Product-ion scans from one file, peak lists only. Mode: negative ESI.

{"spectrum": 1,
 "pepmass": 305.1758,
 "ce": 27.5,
 "ions": {"59.0125": 0.058, "71.0489": 0.422, "81.0333": 0.031, "93.0332": 0.023, "95.0489": 0.185, "107.0489": 0.024, "109.0647": 0.151, "121.0647": 0.060, "127.0754": 0.029, "135.0804": 0.030, "147.0440": 0.024, "147.0804": 0.038, "161.0594": 0.023, "165.0912": 0.138, "189.1276": 0.134, "205.1589": 0.098, "233.1175": 0.076, "243.1753": 0.102, "249.1490": 0.124, "287.1651": 0.769, "288.1682": 0.066, "305.1757": 1.000}}

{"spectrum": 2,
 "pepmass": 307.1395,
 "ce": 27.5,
 "ions": {"58.0046": 0.022, "59.0125": 0.405, "69.9477": 0.014, "71.0125": 0.236, "72.9917": 0.019, "83.0125": 0.016, "85.0281": 0.048, "87.0075": 0.021, "89.0231": 0.208, "99.0802": 0.248, "101.0231": 0.147, "113.0232": 0.080, "119.0337": 0.083, "127.0754": 0.066, "129.0910": 0.014, "135.0443": 0.015, "141.0912": 0.020, "145.0859": 0.685, "146.0892": 0.021, "179.0342": 0.016, "187.0969": 0.021, "307.1395": 1.000}}

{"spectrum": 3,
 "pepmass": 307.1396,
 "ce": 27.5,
 "ions": {"59.0125": 0.533, "71.0125": 0.235, "72.9918": 0.021, "73.0281": 0.016, "83.0127": 0.023, "85.0282": 0.077, "89.0231": 0.269, "95.0126": 0.028, "99.0075": 0.016, "99.0803": 0.278, "101.0233": 0.180, "113.0234": 0.076, "119.0339": 0.084, "127.0752": 0.041, "129.0909": 0.026, "141.0909": 0.023, "145.0860": 0.770, "146.0894": 0.020, "187.0966": 0.016, "307.1398": 1.000}}

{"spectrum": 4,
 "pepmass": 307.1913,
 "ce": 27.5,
 "ions": {"57.0331": 0.064, "81.0332": 0.056, "83.0125": 0.073, "95.0489": 0.046, "97.0281": 0.062, "97.0647": 0.129, "121.0647": 0.044, "123.0437": 0.073, "125.0960": 0.189, "137.0962": 0.111, "163.1122": 0.163, "181.1222": 0.062, "185.1175": 0.216, "191.1431": 0.224, "207.1016": 0.098, "209.1175": 0.327, "225.1124": 0.112, "245.1905": 0.488, "271.1700": 0.044, "289.1808": 1.000, "290.1840": 0.066, "307.1914": 0.636}}

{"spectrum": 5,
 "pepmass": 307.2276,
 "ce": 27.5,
 "ions": {"98.2054": 0.015, "228.8113": 0.006, "289.1800": 0.008, "307.2277": 1.000}}

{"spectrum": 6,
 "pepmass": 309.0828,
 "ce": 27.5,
 "ions": {"59.0125": 1.000, "69.0333": 0.604, "71.0125": 0.885, "72.9919": 0.106, "73.0283": 0.077, "75.0075": 0.301, "85.0281": 0.174, "87.0075": 0.137, "89.0231": 0.561, "93.0333": 0.092, "95.0130": 0.076, "97.0282": 0.862, "99.0075": 0.204, "101.0234": 0.098, "113.0232": 0.117, "129.0179": 0.085, "131.0341": 0.066, "141.0182": 0.313, "149.0441": 0.095, "229.0423": 0.213, "291.0729": 0.221, "309.0838": 0.237}}

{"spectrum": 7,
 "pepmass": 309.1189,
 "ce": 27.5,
 "ions": {"58.0044": 0.027, "59.0125": 0.706, "71.0125": 0.376, "72.9918": 0.038, "73.0281": 0.052, "75.0073": 0.035, "83.0125": 0.040, "85.0283": 0.094, "87.0072": 0.024, "89.0232": 0.322, "95.0126": 0.031, "101.0231": 0.239, "111.0439": 0.030, "113.0233": 0.119, "119.0338": 0.152, "120.9952": 0.048, "129.0547": 0.147, "147.0655": 0.147, "161.0448": 0.046, "179.0547": 0.025, "249.0018": 0.030, "309.1189": 1.000}}

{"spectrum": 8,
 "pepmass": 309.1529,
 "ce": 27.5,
 "ions": {"123.0807": 0.023, "125.0959": 0.046, "137.0962": 0.036, "148.0519": 0.682, "149.0563": 0.029, "171.1020": 0.051, "179.0165": 0.091, "180.0419": 1.000, "181.0452": 0.036, "183.1381": 0.021, "185.1173": 0.024, "197.1178": 0.023, "199.0965": 0.029, "200.1045": 0.033, "209.1536": 0.030, "247.2063": 0.101, "265.2169": 0.326, "266.2207": 0.031, "291.1964": 0.323, "292.1999": 0.024, "309.1492": 0.062}}

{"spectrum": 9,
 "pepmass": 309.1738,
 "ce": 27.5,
 "ions": {"79.9560": 0.088, "95.9509": 0.031, "96.9588": 0.842, "122.9746": 0.037, "151.0757": 0.017, "171.1018": 0.022, "185.1173": 0.018, "209.1537": 0.018, "291.1970": 0.114, "309.1742": 1.000}}

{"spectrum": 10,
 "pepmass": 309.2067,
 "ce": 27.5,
 "ions": {"59.0123": 0.006, "71.0780": 0.012, "123.0804": 0.012, "125.0961": 0.047, "127.1119": 0.014, "137.0962": 0.011, "141.0908": 0.012, "153.0905": 0.009, "155.1072": 0.012, "171.1015": 0.029, "183.1381": 0.008, "199.0969": 0.056, "200.1048": 0.063, "201.1113": 0.029, "213.1123": 0.012, "247.2063": 0.058, "265.2162": 0.015, "273.1865": 0.007, "281.2100": 0.007, "291.1964": 0.139, "292.1989": 0.009, "309.2068": 1.000}}

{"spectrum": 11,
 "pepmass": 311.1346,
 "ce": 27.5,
 "ions": {"59.0125": 1.000, "70.9736": 0.024, "70.9768": 0.023, "71.0126": 0.072, "73.0282": 0.034, "85.0282": 0.031, "89.0232": 0.027, "101.0232": 0.102, "113.0234": 0.034, "161.0447": 0.099, "251.1131": 0.244}}

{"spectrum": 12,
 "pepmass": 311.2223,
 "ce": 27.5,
 "ions": {"57.0331": 0.016, "80.0253": 0.016, "97.0647": 0.015, "113.0959": 0.039, "139.1118": 0.126, "171.1018": 0.173, "172.1051": 0.027, "173.1074": 0.018, "177.1277": 0.019, "179.1436": 0.018, "195.1380": 0.018, "223.1334": 0.634, "224.1364": 0.040, "241.1440": 0.031, "293.2119": 0.303, "294.2159": 0.020, "311.2225": 1.000}}

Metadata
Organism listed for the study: Hydrangea macrophylla
Instrument: Q Exactive
Title: Reference metabolome of Hydrangea macrophylla, several tissues, redundant spectra removed
